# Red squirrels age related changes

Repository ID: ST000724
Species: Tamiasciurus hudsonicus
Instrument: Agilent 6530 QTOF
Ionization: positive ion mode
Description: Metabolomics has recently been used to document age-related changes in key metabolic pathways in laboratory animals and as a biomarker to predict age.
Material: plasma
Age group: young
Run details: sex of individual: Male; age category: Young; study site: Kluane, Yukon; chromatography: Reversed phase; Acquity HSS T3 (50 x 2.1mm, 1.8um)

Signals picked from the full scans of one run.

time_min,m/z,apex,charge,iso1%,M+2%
24.79,820.057,3.0e3,1,66,-
24.79,801.054,5.6e3,-,-,-
24.79,730.542,4.6e3,-,-,-
24.79,173.961,3.1e3,-,-,-
24.80,798.584,9.4e3,-,-,-
24.80,798.056,9.2e3,-,-,-
24.80,807.049,8.5e3,-,-,-
24.81,816.571,4.7e3,1,71,-
24.81,817.061,3.5e3,2,95,-
24.82,813.582,5.7e3,-,-,-
24.82,433.765,2.7e3,2,55,-
24.82,826.055,2.7e3,-,-,-
24.83,420.756,1.0e4,2,58,-
24.83,803.557,1.0e4,2,98,-
24.83,583.491,8.3e3,1,38,10
24.83,145.955,8.0e3,1,9,16
24.83,421.756,6.1e3,2,40,-
24.83,506.360,5.4e3,1,29,-
24.83,619.294,4.8e3,1,42,-
24.83,813.042,4.2e3,1,64,26
24.83,805.564,4.1e3,-,-,-
24.83,419.756,3.3e3,-,-,-
24.83,101.965,2.8e3,-,-,-
24.83,812.048,2.8e3,-,-,-
24.83,433.268,2.6e3,-,-,-
24.84,184.985,1.6e4,-,-,-
24.84,790.572,1.5e4,-,-,-
24.84,84.960,1.3e4,-,-,-
24.84,168.982,1.3e4,-,-,-
24.84,742.545,8.8e3,1,47,-
24.84,140.995,6.2e3,-,-,-
24.84,856.580,4.6e3,-,-,-
24.84,796.062,3.8e3,1,38,-
24.84,403.776,3.5e3,2,47,-
24.84,799.056,2.7e3,-,-,-
24.85,791.564,1.3e4,-,-,-
24.85,792.578,1.3e4,1,45,-
24.85,759.597,7.2e3,-,-,-
24.85,141.959,6.7e3,-,-,-
24.85,822.597,4.3e3,1,52,-
24.85,796.052,3.5e3,1,40,-
24.85,793.059,2.9e3,-,-,-
24.85,818.595,7.0e3,-,-,-
24.85,795.062,4.1e3,-,-,-
24.86,766.572,6.9e3,1,55,-
24.86,750.544,3.7e3,1,51,-
24.92,788.046,3.1e3,-,-,-
24.93,718.539,6.2e3,1,42,-
24.93,771.571,5.2e3,2,106,-
24.94,478.330,1.8e4,1,29,5
24.94,788.544,1.1e4,2,78,-
24.94,339.183,9.2e3,1,24,46
24.94,407.756,5.6e3,2,50,-
24.94,421.267,5.3e3,2,70,-
24.94,781.060,5.3e3,1,41,-
24.94,787.562,3.8e3,-,-,-
24.95,591.263,6.6e3,1,41,14
24.95,862.516,3.8e3,-,-,-
24.95,391.776,3.3e3,-,-,-
24.95,726.543,3.1e3,1,54,-
24.95,802.575,3.8e3,-,-,-
24.95,813.593,3.7e3,-,-,-
24.95,791.568,3.3e3,-,-,-
24.95,901.515,2.7e3,1,66,37
24.96,758.575,1.0e4,1,51,-
24.96,733.619,1.0e4,-,-,-
24.96,734.613,6.0e3,1,29,-
24.96,844.545,4.0e3,-,-,-
24.96,797.064,3.7e3,-,-,-
24.96,850.554,2.9e3,1,72,-
24.98,84.960,1.8e4,-,-,-
24.98,145.954,1.1e4,-,-,-
24.98,99.969,1.0e4,-,-,-
24.98,817.062,8.2e3,-,-,-
24.98,819.578,7.3e3,2,60,-
24.98,820.069,5.1e3,-,-,-
24.98,116.986,3.5e3,-,-,-
24.98,385.165,2.7e3,-,-,-
24.99,416.779,9.9e3,2,53,-
24.99,506.360,7.7e3,-,-,-
24.99,748.584,5.7e3,1,54,-
24.99,425.769,5.2e3,2,51,-
24.99,853.567,4.5e3,2,103,-
24.99,825.564,4.4e3,2,77,-
24.99,619.293,4.3e3,1,44,-
24.99,445.764,4.1e3,2,52,-
24.99,182.970,3.8e3,-,-,-
24.99,834.073,3.7e3,-,-,-
24.99,174.959,2.6e3,-,-,-
25.00,141.959,8.6e3,-,-,-
25.00,140.995,7.6e3,-,-,-
25.00,838.600,4.4e3,-,-,-
25.00,167.009,2.9e3,-,-,-
25.00,641.533,1.4e4,1,44,12
25.00,445.368,8.6e3,1,36,-
25.00,756.590,6.0e3,-,-,-
25.00,127.957,5.8e3,-,-,-
25.00,173.962,4.6e3,-,-,-
25.00,101.965,3.6e3,-,-,-
25.00,392.287,3.5e3,-,-,-
25.00,752.558,3.2e3,1,51,-
25.00,775.598,3.2e3,1,40,-
25.00,833.074,3.2e3,-,-,-
25.00,142.990,3.2e3,-,-,-
25.00,810.070,3.1e3,-,-,-
25.01,820.581,1.0e4,1,64,-
25.01,767.600,9.2e3,-,-,-
25.01,404.782,4.8e3,-,-,-
25.01,732.591,4.4e3,-,-,-
25.01,830.572,4.0e3,2,50,-
25.01,159.982,3.5e3,-,-,-
25.02,504.346,1.1e4,1,29,-
25.02,822.594,6.9e3,1,56,-
25.02,814.558,5.6e3,2,65,-
25.02,617.281,3.9e3,1,48,-
25.02,793.061,3.7e3,-,-,-
25.02,420.764,3.0e3,-,-,-
25.03,805.571,8.4e3,2,88,-
25.03,434.272,3.5e3,-,-,-
25.03,819.064,2.6e3,-,-,-
25.04,424.778,1.5e4,2,49,-
25.04,818.072,8.3e3,-,-,-
25.04,826.558,4.7e3,2,94,-
25.04,361.168,2.6e3,1,27,-
25.05,433.765,2.6e3,-,-,-
25.05,829.572,5.7e3,2,101,-
25.05,839.057,3.1e3,2,97,-
25.06,839.066,3.0e3,2,100,-
25.10,768.555,5.9e3,1,53,-
25.21,726.546,4.8e3,1,42,-
25.22,421.765,7.8e3,2,47,-
25.22,815.061,7.6e3,2,93,-
25.22,766.544,6.2e3,1,46,-
25.22,799.606,3.9e3,-,-,-
25.22,798.093,3.0e3,-,-,-
25.23,832.584,1.8e4,1,56,-
25.23,506.361,1.3e4,1,30,-
25.23,782.594,9.2e3,1,51,-
25.23,420.765,5.5e3,2,43,-
25.23,434.275,4.6e3,-,-,-
25.23,818.074,4.1e3,-,-,-
25.23,422.764,3.7e3,-,-,-
25.23,827.067,3.1e3,-,-,-
25.23,888.531,3.0e3,-,-,-
25.23,825.608,2.7e3,-,-,-
25.23,785.051,2.6e3,-,-,-
25.24,720.592,1.2e4,1,47,13
25.24,337.168,8.2e3,-,-,-
25.24,424.778,4.0e3,2,53,-
25.24,785.586,3.3e3,-,-,-
25.25,858.596,1.1e4,1,49,32
25.25,771.629,4.7e3,-,-,-
25.25,742.574,3.3e3,1,44,-
25.25,870.556,3.3e3,-,-,-
25.25,772.618,3.3e3,-,-,-
25.25,167.012,2.6e3,-,-,-
25.26,809.074,1.3e4,-,-,-
25.26,807.577,3.8e3,-,-,-
25.26,798.081,3.1e3,1,46,-
25.26,830.585,2.8e3,2,95,-
25.27,821.078,2.8e3,-,-,-
25.28,766.555,4.0e3,-,-,-
25.29,799.579,8.1e3,2,72,-
25.29,414.770,2.6e3,1,26,-
25.30,780.580,7.1e3,-,-,-
25.30,822.084,5.6e3,1,48,24
25.30,819.079,5.6e3,-,-,-
25.30,492.345,4.9e3,1,34,-
25.30,827.572,4.4e3,2,73,-
25.30,803.079,4.3e3,2,76,-
25.30,406.778,1.4e4,2,50,-
25.30,802.590,5.7e3,1,56,-
25.30,835.077,3.4e3,-,-,-
25.30,816.075,3.4e3,-,-,-
25.30,532.376,3.2e3,1,35,-
25.30,804.575,3.0e3,-,-,-
25.31,429.373,1.3e4,1,26,-
25.31,445.370,3.4e3,-,-,-
25.32,816.600,3.9e3,-,-,-
25.32,716.560,3.8e3,1,43,17
25.33,821.594,8.0e3,-,-,-
25.34,694.619,5.3e3,1,49,-
25.34,785.597,3.5e3,-,-,-
25.35,792.589,1.6e4,1,52,-
25.35,840.585,8.3e3,1,58,51
25.35,866.546,3.6e3,1,61,66
25.35,876.559,3.6e3,1,54,-
25.35,605.303,3.4e3,1,42,-
25.35,133.930,2.7e3,-,-,-
25.35,155.003,2.7e3,-,-,-
25.35,677.592,4.9e3,1,46,-
25.35,404.781,4.2e3,2,48,-
25.35,866.539,3.7e3,1,60,65
25.35,795.590,3.1e3,-,-,-
25.36,750.542,1.2e4,1,45,-
25.36,147.953,2.8e3,-,-,-
25.37,825.614,8.9e3,-,-,-
25.37,777.566,7.1e3,1,46,-
25.37,383.756,4.2e3,2,45,-
25.37,603.300,2.8e3,-,-,-
